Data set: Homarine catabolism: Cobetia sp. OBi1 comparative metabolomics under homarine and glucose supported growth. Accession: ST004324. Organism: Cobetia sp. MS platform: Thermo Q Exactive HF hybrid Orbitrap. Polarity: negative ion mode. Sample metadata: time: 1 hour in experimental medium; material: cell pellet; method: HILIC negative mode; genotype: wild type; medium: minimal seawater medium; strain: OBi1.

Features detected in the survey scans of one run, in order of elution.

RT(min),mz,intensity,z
12.44,216.089,5.1e4,-
12.44,179.056,4.3e4,-
12.44,188.057,4.2e4,-
12.44,135.030,4.2e4,-
12.44,415.142,4.1e4,-
12.44,99.044,3.8e4,-
12.44,162.078,3.8e4,-
12.44,221.154,3.5e4,-
12.44,195.906,3.4e4,-
12.44,161.082,3.3e4,-
12.44,211.063,3.1e4,-
12.44,193.035,3.1e4,-
12.46,123.901,2.7e5,-
12.46,227.057,5.2e4,-
12.49,368.052,2.3e5,-
12.49,122.967,7.5e4,-
12.49,326.092,6.2e4,-
12.49,185.003,6.0e4,-
12.49,203.067,4.4e4,-
12.49,390.034,3.9e4,-
12.53,267.072,1.9e5,-
12.53,74.993,1.5e5,-
12.53,208.934,1.5e5,-
12.53,210.932,7.5e4,-
12.53,141.066,5.5e4,-
12.53,286.912,4.2e4,-
12.53,134.864,3.2e4,-
12.55,204.913,4.1e4,-
12.55,151.062,3.2e4,-
12.56,426.022,8.7e4,-
12.56,180.957,6.4e4,-
12.56,140.965,6.2e4,-
12.56,431.007,5.0e4,-
12.56,194.067,4.6e4,-
12.56,140.993,4.1e4,-
12.56,165.040,3.2e4,-
12.58,194.939,2.4e5,-
12.58,229.012,1.4e5,-
12.60,162.959,1.2e5,-
12.60,166.957,8.9e4,-
12.60,234.932,7.9e4,-
12.60,188.939,7.3e4,-
12.60,341.109,5.1e4,-
12.60,300.904,4.0e4,-
12.60,239.140,3.0e4,-
12.62,103.003,2.3e5,-
12.62,233.924,3.5e4,-
12.62,246.930,3.1e4,-
12.65,228.932,5.2e4,-
12.67,123.901,2.7e5,-
12.67,322.045,1.0e5,-
12.67,82.005,8.2e4,-
12.67,116.958,4.2e4,-
12.71,61.027,6.1e4,-
12.72,100.984,3.0e5,-
12.72,89.023,1.9e5,-
12.72,80.011,1.2e5,-
12.72,236.988,3.2e4,-
12.74,104.024,4.0e4,-
12.74,84.989,4.0e4,-
12.74,139.975,3.6e4,-
12.76,258.038,1.7e5,-
12.76,122.035,1.5e5,-
12.76,108.039,4.2e4,-
12.76,61.004,4.1e4,-
12.76,107.037,3.9e4,-
12.76,190.972,3.1e4,-
12.76,93.020,3.1e4,-
12.76,128.009,3.1e4,-
12.78,61.998,9.5e4,-
12.78,182.012,5.7e4,-
12.78,146.054,3.3e4,-
12.81,61.017,1.3e5,-
12.81,95.984,3.1e4,-
12.83,198.954,3.3e4,-
12.83,78.972,3.3e4,-
12.83,198.017,3.0e4,-
12.85,152.985,4.4e4,-
12.87,66.009,1.2e5,-
12.87,115.014,6.2e4,-
12.87,61.027,5.6e4,-
12.89,76.990,3.2e4,-
12.89,526.066,3.1e4,-
12.90,389.168,2.3e5,1
12.90,504.084,5.8e4,-
12.92,411.150,3.2e4,-
12.92,282.530,3.0e4,-
12.94,208.934,2.7e5,-
12.94,78.918,2.1e5,-
12.94,125.899,1.2e5,-
12.94,210.931,1.1e5,-
12.94,132.867,1.1e5,-
12.94,678.096,9.4e4,-
12.94,308.099,9.2e4,-
12.94,240.547,8.5e4,-
12.94,134.864,7.1e4,-
12.94,212.131,7.0e4,-
12.94,346.872,5.6e4,-
12.94,286.912,4.6e4,-
12.94,156.996,4.5e4,-
12.94,348.870,3.7e4,-
12.94,239.140,3.1e4,-
12.96,246.110,1.1e5,-
12.96,172.007,4.0e4,-
12.98,338.544,7.1e4,-
12.99,90.009,1.5e5,-
12.99,183.067,4.4e4,-
12.99,135.067,4.2e4,-
12.99,191.093,4.0e4,-
12.99,150.030,3.6e4,-
12.99,200.094,3.5e4,-
13.01,159.011,4.4e4,-
13.01,119.060,3.8e4,-
13.05,289.104,1.6e5,-
13.05,143.070,3.0e4,-
13.07,157.011,6.6e4,-
13.12,61.004,3.0e4,-
13.14,178.903,4.1e4,-
13.14,98.955,3.3e4,-
13.16,282.020,8.2e4,-
13.16,227.057,5.9e4,-
13.16,298.914,3.5e4,-
13.16,252.924,3.2e4,-
13.16,289.115,3.2e4,-
13.17,95.007,4.9e4,-
13.17,158.943,4.3e4,-
13.19,76.987,8.2e4,-
13.19,94.003,3.5e4,-
13.23,190.073,5.7e4,-
13.23,224.915,3.8e4,-
13.23,185.083,3.7e4,-
13.23,120.019,3.3e4,-
13.23,154.061,3.2e4,-
13.25,122.035,1.6e5,-
13.25,197.017,4.6e4,-
13.25,258.921,4.6e4,-
13.25,102.018,3.4e4,-
13.27,225.089,3.3e4,-
13.28,157.011,6.8e4,-
13.28,176.941,3.2e4,-
13.30,122.035,1.4e5,-
13.32,174.946,1.2e5,-
13.32,144.975,1.1e5,-
13.32,94.992,5.2e4,-
13.32,470.563,4.7e4,-
13.32,118.950,4.7e4,-
13.32,227.202,3.2e4,-
13.34,196.928,5.1e4,-
13.34,160.949,3.7e4,-
13.34,276.932,3.4e4,-
13.34,367.036,3.3e4,-
13.34,136.949,3.1e4,-
13.39,74.993,1.5e5,-
13.43,61.001,2.8e5,-
13.43,200.986,1.2e5,-
13.43,133.040,6.9e4,-
13.43,211.063,4.7e4,-
13.43,200.094,3.8e4,-
13.43,201.078,3.7e4,-
13.43,300.980,3.4e4,-
13.43,156.056,3.2e4,-
13.43,173.995,3.1e4,-
13.45,78.958,1.9e5,-
13.45,93.019,9.3e4,-
13.45,61.005,5.5e4,-
13.45,170.987,5.4e4,-
13.45,164.082,4.7e4,-
13.45,153.980,4.3e4,-
13.45,79.956,3.5e4,-
13.46,90.970,1.2e5,-
13.46,319.052,9.5e4,-
13.46,160.051,6.5e4,-
13.46,535.118,4.6e4,-
13.46,395.048,4.6e4,-
13.46,573.166,3.6e4,-
13.48,149.008,1.8e5,-
13.48,173.986,8.5e4,-
13.48,117.928,8.5e4,-
13.48,100.003,7.6e4,-
13.48,137.541,5.5e4,-
13.48,115.045,4.4e4,-
13.48,551.185,4.3e4,-
13.48,313.045,3.6e4,-
13.48,128.009,3.3e4,-
13.48,154.086,3.1e4,-
13.48,123.008,3.1e4,-
13.50,69.008,6.5e4,-
13.50,158.046,4.5e4,-
13.51,373.065,5.4e4,-
13.51,94.992,5.4e4,-
13.51,120.993,4.8e4,-
13.51,317.099,4.7e4,-
13.51,257.078,4.7e4,-
13.51,135.030,3.9e4,-
13.51,196.062,3.3e4,-
13.51,162.078,3.2e4,-
13.53,100.984,2.7e5,-
13.53,74.993,1.5e5,-
13.53,93.019,6.0e4,-
13.56,122.035,1.9e5,-
13.56,402.995,8.7e4,-
13.56,173.046,5.9e4,-
13.56,184.062,5.4e4,-
13.56,161.082,5.0e4,-
13.56,195.905,4.8e4,-
13.56,227.202,3.2e4,-
13.56,179.056,3.2e4,-
13.58,251.063,3.8e4,-
13.58,101.034,3.8e4,-
13.58,111.008,3.6e4,-
13.60,198.954,4.5e4,-
13.62,261.073,4.7e4,-
13.62,92.032,3.7e4,-
13.62,76.990,3.1e4,-
13.63,90.009,1.6e5,-
13.63,66.009,1.3e5,-
13.63,61.017,1.3e5,-
13.63,93.008,1.3e5,-
13.63,299.089,7.5e4,-
13.63,134.071,7.2e4,-
13.63,127.050,4.8e4,-
13.63,160.062,3.8e4,-
13.63,98.035,3.5e4,-
13.63,228.932,3.2e4,-
13.63,276.932,3.1e4,-
13.65,211.070,1.2e5,-
13.65,110.024,4.8e4,-
13.65,177.033,3.7e4,-
13.67,84.989,3.1e4,-
13.69,272.883,8.1e4,-
13.70,135.067,4.0e4,-
13.70,94.003,3.6e4,-
13.72,309.037,3.8e4,-
13.72,325.185,3.3e4,-
13.74,158.934,9.8e4,-
13.74,276.989,3.7e4,-
13.77,252.915,1.1e5,-
13.77,348.903,6.7e4,-
13.77,238.891,6.6e4,-
13.77,185.083,4.2e4,-
13.77,125.023,4.0e4,-
13.79,184.985,2.7e5,-
13.79,282.953,1.8e5,-
13.79,409.002,1.6e5,-
13.79,138.970,1.0e5,-
13.79,99.925,4.4e4,-
13.79,117.091,4.4e4,-
13.79,176.932,4.0e4,-
13.82,101.060,2.0e5,-
13.84,259.839,1.7e5,-
13.86,238.945,2.5e5,-
13.87,136.939,2.1e5,-
13.87,218.905,2.0e5,-
13.89,198.927,3.0e5,-
13.91,81.952,2.5e5,-
13.91,435.921,1.9e5,-
13.92,100.954,2.4e5,-
13.92,87.019,2.0e5,-
13.92,157.123,1.9e5,-
13.94,194.877,2.1e5,-
13.94,178.912,1.9e5,-
13.95,61.027,1.8e5,-
13.97,198.919,3.0e5,-
13.97,121.028,2.2e5,-
13.97,116.933,2.1e5,-
13.98,115.075,2.9e5,-
14.02,87.044,3.0e5,-
14.03,90.009,2.9e5,-
14.03,117.018,2.2e5,-
14.05,96.909,2.9e5,-
14.05,61.009,2.1e5,-
14.05,111.055,1.8e5,-
14.07,171.067,1.9e5,-
14.08,108.019,1.9e5,-
14.08,236.883,1.3e5,-
14.08,178.912,8.2e4,-
14.10,120.056,3.0e5,-
14.10,122.035,2.1e5,-
14.10,147.067,1.8e5,-
14.12,61.998,2.2e5,-
14.12,61.017,2.0e5,-
14.12,256.237,1.1e5,-
14.15,138.984,1.3e5,-
14.15,146.024,1.0e5,-
14.15,506.969,7.9e4,-
14.15,176.933,5.1e4,-
14.17,214.080,2.8e5,-
14.17,259.840,2.4e5,-
14.17,61.027,8.9e4,-
14.17,282.953,8.5e4,-
14.17,283.629,7.4e4,-
14.17,140.976,5.3e4,-
14.21,210.059,2.5e5,-
14.21,107.043,2.2e5,-
14.21,67.029,1.3e5,-
14.21,96.712,1.0e5,-
14.21,96.008,1.0e5,-
14.21,228.051,1.0e5,-
14.21,371.538,8.3e4,-
14.21,93.019,8.1e4,-
14.21,212.017,7.1e4,-
14.23,141.000,2.3e5,-
14.23,196.885,1.8e5,-
14.23,162.066,1.5e5,-
14.23,76.987,1.4e5,-
14.23,138.066,1.3e5,-
14.23,189.088,1.0e5,-
14.23,212.876,7.5e4,-
14.23,211.278,7.1e4,-
14.23,115.003,6.7e4,-
14.23,184.062,6.4e4,-
14.23,258.081,4.3e4,-
14.23,175.936,4.0e4,-
14.24,101.060,2.5e5,-
14.24,157.123,1.4e5,-
14.24,684.971,3.5e4,-
14.24,210.078,3.4e4,-
14.24,135.035,3.1e4,-
14.26,264.943,2.0e5,-
14.26,288.987,8.7e4,-
14.26,744.084,4.5e4,-
14.28,409.001,1.7e5,-
14.28,184.985,1.3e5,-
14.28,528.951,9.3e4,-
14.28,293.997,7.2e4,-
14.28,120.937,4.4e4,-
14.30,294.994,2.9e5,-
14.30,252.915,1.4e5,-
14.30,166.974,1.3e5,-
14.30,372.971,1.1e5,-
14.30,76.003,1.0e5,-
14.30,69.008,1.0e5,-
14.30,336.859,9.1e4,-
14.30,232.883,7.8e4,-
14.30,205.035,6.6e4,-
14.30,492.879,4.2e4,-
14.30,112.003,4.0e4,-
14.30,272.922,3.3e4,-
14.31,146.045,9.7e4,-
14.31,149.008,4.2e4,-
14.31,94.994,3.6e4,-
14.33,78.958,1.6e5,-
14.33,148.112,8.4e4,-
14.33,238.891,7.8e4,-
14.33,147.029,5.5e4,-
14.33,348.903,5.2e4,-
14.33,143.070,3.4e4,-
14.35,212.989,6.5e4,-
14.35,125.023,4.3e4,-
14.35,231.000,4.3e4,-
14.35,126.019,3.6e4,-
14.37,133.013,4.6e4,-
14.37,158.046,4.4e4,-
14.37,172.007,3.4e4,-
14.37,274.897,3.3e4,-
14.41,158.934,1.2e5,-
14.41,132.029,5.4e4,-
14.41,275.018,4.2e4,-
14.42,299.089,6.5e4,-
14.42,215.082,3.1e4,-
14.42,152.035,3.1e4,-
14.44,88.987,1.5e5,-
14.44,95.975,4.8e4,-
14.44,123.008,3.0e4,-
14.46,120.056,2.5e5,-
14.46,125.035,1.1e5,-
14.46,237.124,6.4e4,-
14.46,195.051,5.9e4,-
14.46,288.971,5.5e4,-
14.46,112.014,5.4e4,-
14.46,276.973,4.8e4,-
14.46,151.050,3.5e4,-
14.46,193.073,3.0e4,-
14.48,126.991,9.2e4,-
14.48,61.998,8.5e4,-
14.48,259.965,8.2e4,-
14.48,142.983,5.2e4,-
14.48,352.959,4.5e4,-
14.50,350.861,4.5e4,-
14.50,235.121,3.7e4,-
14.52,74.993,1.6e5,-
14.52,286.976,9.3e4,-
14.52,192.911,6.7e4,-
14.52,189.040,5.5e4,-
14.53,122.035,1.7e5,-
14.53,195.905,1.6e5,-
14.53,235.953,7.8e4,-
14.53,232.954,5.3e4,-
14.53,94.004,4.6e4,-
14.55,173.008,9.9e4,-
14.55,76.003,7.8e4,-
14.55,290.968,5.0e4,-
14.55,146.054,3.4e4,-
14.57,212.019,5.7e4,-
14.59,224.906,4.6e4,-
14.59,196.928,3.4e4,-
14.59,497.090,3.2e4,-
14.61,98.966,2.2e5,-
14.61,74.993,1.7e5,-
14.61,129.018,5.3e4,-
